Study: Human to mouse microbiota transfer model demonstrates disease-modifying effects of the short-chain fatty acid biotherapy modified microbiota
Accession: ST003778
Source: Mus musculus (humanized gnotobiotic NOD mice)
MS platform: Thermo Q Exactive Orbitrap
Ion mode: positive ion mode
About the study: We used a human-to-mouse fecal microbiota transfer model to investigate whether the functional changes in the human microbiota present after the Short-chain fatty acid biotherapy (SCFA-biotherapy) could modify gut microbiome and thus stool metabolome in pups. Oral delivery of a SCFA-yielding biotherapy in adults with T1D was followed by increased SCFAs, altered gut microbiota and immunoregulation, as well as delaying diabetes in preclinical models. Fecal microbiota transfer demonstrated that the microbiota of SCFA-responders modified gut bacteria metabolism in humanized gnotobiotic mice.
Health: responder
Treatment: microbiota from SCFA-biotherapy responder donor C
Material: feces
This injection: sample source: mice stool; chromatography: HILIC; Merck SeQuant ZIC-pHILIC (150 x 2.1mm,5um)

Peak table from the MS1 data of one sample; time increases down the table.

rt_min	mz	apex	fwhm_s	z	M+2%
7.67	302.1602	1.7e6	13	-	-
7.67	258.0797	1.6e6	9	-	-
7.67	236.1287	1.6e6	8	-	-
7.67	372.1652	1.6e6	11	-	-
7.67	278.1391	1.5e6	7	-	-
7.67	381.1660	1.5e6	19	-	-
7.67	329.1339	1.5e6	7	-	-
7.67	290.1393	1.5e6	5	-	-
7.67	207.0771	1.5e6	7	-	-
7.67	358.1495	1.5e6	41	-	-
7.67	448.2814	1.4e6	8	-	-
7.67	277.1549	1.4e6	4	-	-
7.67	432.3333	1.4e6	4	-	-
7.67	179.0821	1.3e6	5	-	-
7.67	318.1551	1.3e6	43	-	-
7.67	364.1878	1.2e6	12	-	-
7.67	352.1882	1.2e6	8	-	-
7.67	406.1499	1.2e6	8	-	-
7.67	157.0976	1.2e6	21	-	-
7.67	466.2924	1.1e6	5	-	-
7.67	272.1497	1.1e6	14	-	-
7.67	292.1397	1.1e6	12	-	-
7.67	193.0981	1.1e6	4	-	-
7.67	327.2169	1.1e6	10	-	-
7.67	364.2698	1.1e6	6	-	-
7.67	452.2412	1.0e6	6	-	-
7.67	318.1339	1.0e6	9	-	-
7.67	225.0763	9.9e5	19	-	-
7.67	368.1130	9.8e5	6	-	-
7.68	443.1614	4.4e6	5	-	-
7.68	327.1546	4.3e6	10	-	-
7.68	248.0925	4.1e6	12	-	-
7.68	172.0974	4.0e6	11	-	-
7.68	292.1181	3.9e6	10	-	-
7.68	314.1227	3.4e6	45	-	-
7.68	270.1335	3.3e6	23	-	-
7.68	174.1130	3.2e6	7	-	-
7.68	208.0976	3.0e6	12	-	-
7.68	367.1504	3.0e6	9	-	-
7.68	264.1232	2.5e6	10	-	-
7.68	195.1135	2.4e6	11	-	-
7.68	363.1546	2.4e6	12	-	-
7.68	283.1285	2.4e6	17	-	-
7.68	243.0981	2.3e6	10	-	-
7.68	409.1653	2.2e6	8	-	-
7.68	334.1292	2.1e6	13	-	-
7.68	477.1468	2.1e6	5	-	-
7.68	435.2240	2.1e6	5	-	-
7.68	429.1453	2.0e6	5	-	-
7.68	246.1130	2.0e6	9	-	-
7.68	321.1581	1.9e6	5	-	-
7.68	261.1235	1.8e6	5	-	-
7.68	244.0980	1.6e6	7	-	-
7.68	330.1545	1.6e6	18	-	-
7.68	249.1239	1.4e6	10	-	-
7.68	253.1553	1.2e6	33	-	-
7.68	244.1380	1.1e6	14	-	-
7.68	339.1921	1.1e6	13	-	-
7.68	272.1260	9.1e5	22	-	-
7.68	227.0922	9.0e5	50	-	-
7.70	271.1909	4.2e6	7	-	-
7.70	334.1645	4.0e6	8	-	-
7.70	301.1035	3.9e6	8	1	-
7.70	341.1704	3.7e6	9	-	-
7.70	218.1393	3.0e6	8	-	-
7.70	223.1699	3.0e6	6	-	-
7.70	271.0614	2.3e6	11	-	-
7.70	255.0868	2.1e6	22	-	-
7.70	263.1030	2.0e6	12	-	-
7.70	209.0927	2.0e6	13	-	-
7.70	266.0666	1.9e6	6	-	-
7.70	190.0505	1.9e6	10	-	-
7.70	269.1747	1.7e6	7	-	-
7.70	228.1600	1.6e6	9	-	-
7.70	297.1092	1.3e6	20	-	-
7.70	247.1085	1.1e6	11	-	-
7.71	222.0769	4.7e6	8	-	-
7.71	226.1192	4.0e6	11	-	-
7.71	317.1133	2.6e6	19	-	-
7.71	248.1498	2.4e6	24	-	-
7.71	269.0663	2.4e6	8	-	-
7.71	228.0696	2.2e6	8	-	-
7.71	260.2591	2.1e6	15	-	-
7.71	216.1026	2.0e6	7	-	-
7.71	276.1083	2.0e6	24	-	-
7.71	355.1503	1.8e6	24	-	-
7.71	232.1548	1.7e6	24	-	-
7.71	304.1188	1.6e6	16	-	-
7.71	297.1571	1.6e6	12	-	-
7.71	299.1727	1.4e6	10	-	-
7.71	271.1069	1.4e6	5	-	-
7.71	331.1502	1.3e6	18	-	-
7.71	258.1238	1.2e6	6	-	-
7.73	284.1120	3.5e6	32	-	-
7.73	233.1500	3.1e6	16	-	-
7.73	284.1257	2.8e6	10	-	-
7.73	152.0710	2.7e6	16	-	-
7.73	230.1393	2.6e6	15	-	-
7.73	370.1492	2.4e6	62	-	-
7.73	186.1131	2.3e6	22	-	-
7.73	345.1113	1.9e6	15	-	-
7.73	408.3117	1.7e6	8	-	-
7.73	414.1398	1.4e6	56	-	-
7.73	320.1133	1.3e6	21	-	-
7.73	319.2024	1.2e6	5	-	-
7.73	192.1387	9.1e5	14	-	-
7.74	216.1236	4.6e6	18	-	-
7.74	296.1126	4.5e6	59	-	-
7.74	142.0979	3.8e6	8	-	-
7.74	506.2801	3.3e6	11	1	-
7.74	415.1294	3.1e6	8	-	-
7.74	364.2239	2.9e6	13	-	-
7.74	295.0795	2.4e6	8	-	-
7.74	264.1092	2.4e6	13	-	-
7.74	332.1703	1.4e6	17	-	-
7.74	386.1444	1.0e6	8	-	-
7.74	316.3215	9.9e5	5	-	-
7.74	394.1985	9.9e5	12	-	-
7.74	282.1463	9.5e5	14	-	-
7.76	266.1025	4.8e6	27	-	-
7.76	311.1609	4.1e6	20	-	-
7.76	277.1292	2.8e6	8	-	-
7.76	149.0714	1.6e6	8	-	-
7.76	162.0555	1.5e6	10	-	-
7.76	287.0556	1.5e6	15	-	-
7.76	305.1500	1.0e6	6	-	-
7.77	298.1277	3.1e6	42	-	-
7.77	290.1025	3.0e6	20	-	-
7.77	385.2134	2.1e6	10	-	-
7.77	195.0659	1.5e6	11	-	-
7.77	339.1074	1.1e6	5	-	-
7.77	298.1776	1.0e6	6	-	-
7.77	201.0765	9.9e5	15	-	-
7.77	163.0871	9.6e5	15	-	-
7.79	365.1447	3.9e6	13	-	-
7.79	255.1342	3.5e6	24	-	-
7.79	658.1980	3.2e6	16	1	-
7.79	224.1126	1.6e6	13	-	-
7.79	108.0446	1.0e6	7	-	-
7.79	467.2885	8.9e5	14	-	-
7.80	239.1031	2.7e6	21	-	-
7.80	368.1466	1.9e6	16	-	-
7.80	628.1876	1.8e6	39	-	-
7.80	227.1283	1.2e6	24	-	-
7.80	120.0446	1.1e6	7	-	-
7.82	181.0977	2.0e6	13	-	-
7.82	289.0713	1.4e6	24	-	-
7.82	405.1660	1.3e6	48	-	-
7.82	397.1700	1.0e6	9	-	-
7.83	260.0921	2.8e6	21	-	-
7.83	322.1279	2.0e6	33	-	-
7.83	125.0712	1.2e6	9	-	-
7.85	493.1411	3.0e6	12	-	-
7.85	221.0909	2.9e6	12	-	-
7.85	234.0877	1.7e6	24	-	-
7.85	338.1233	1.5e6	19	-	-
7.85	191.1113	1.2e6	13	-	-
7.85	160.1337	1.1e6	7	-	-
7.85	343.1592	1.0e6	9	-	-
7.85	279.0974	9.9e5	5	-	-
7.86	252.0867	4.6e6	60	-	-
7.86	375.1755	1.0e6	12	-	-
7.86	338.1724	9.7e5	6	-	-
7.86	289.1182	9.7e5	11	-	-
7.86	249.0891	8.9e5	7	-	-
7.88	198.0878	3.3e6	17	-	-
7.88	233.1027	2.7e6	25	-	-
7.88	316.1907	2.6e6	15	-	-
7.88	353.1702	2.4e6	43	-	-
7.88	195.0767	1.4e6	29	-	-
7.88	267.0978	1.2e6	59	-	-
7.88	452.3230	9.8e5	6	-	-
7.88	387.1764	9.2e5	5	-	-
7.89	346.1501	2.6e6	20	-	-
7.89	261.1450	1.5e6	38	-	-
7.89	263.1137	1.1e6	11	-	-
7.89	204.0777	9.2e5	10	-	-
7.91	210.0877	1.8e6	11	-	-
7.91	235.0606	1.3e6	17	-	-
7.91	180.1025	1.2e6	34	-	-
7.91	208.1338	1.1e6	22	-	-
7.92	190.0867	1.5e6	14	-	-
7.92	221.1038	9.2e5	14	-	-
7.94	237.0983	3.0e6	14	-	-
7.94	288.1444	2.9e6	42	-	-
7.94	173.0926	1.9e6	14	-	-
7.94	352.1705	1.5e6	21	-	-
7.94	285.0953	1.2e6	16	-	-
7.94	359.1813	1.1e6	30	-	-
7.94	471.0907	1.1e6	11	-	-
7.94	221.1135	8.9e5	12	-	-
7.95	120.0559	3.4e6	12	-	-
7.95	333.1575	2.7e6	19	-	-
7.95	322.2131	1.7e6	36	-	-
7.95	269.1617	1.4e6	21	-	-
7.95	556.1557	1.3e6	15	-	-
7.95	286.1080	1.1e6	13	-	-
7.95	344.1704	1.1e6	12	-	-
7.97	134.0814	4.1e6	10	-	-
7.97	280.1399	2.1e6	12	-	-
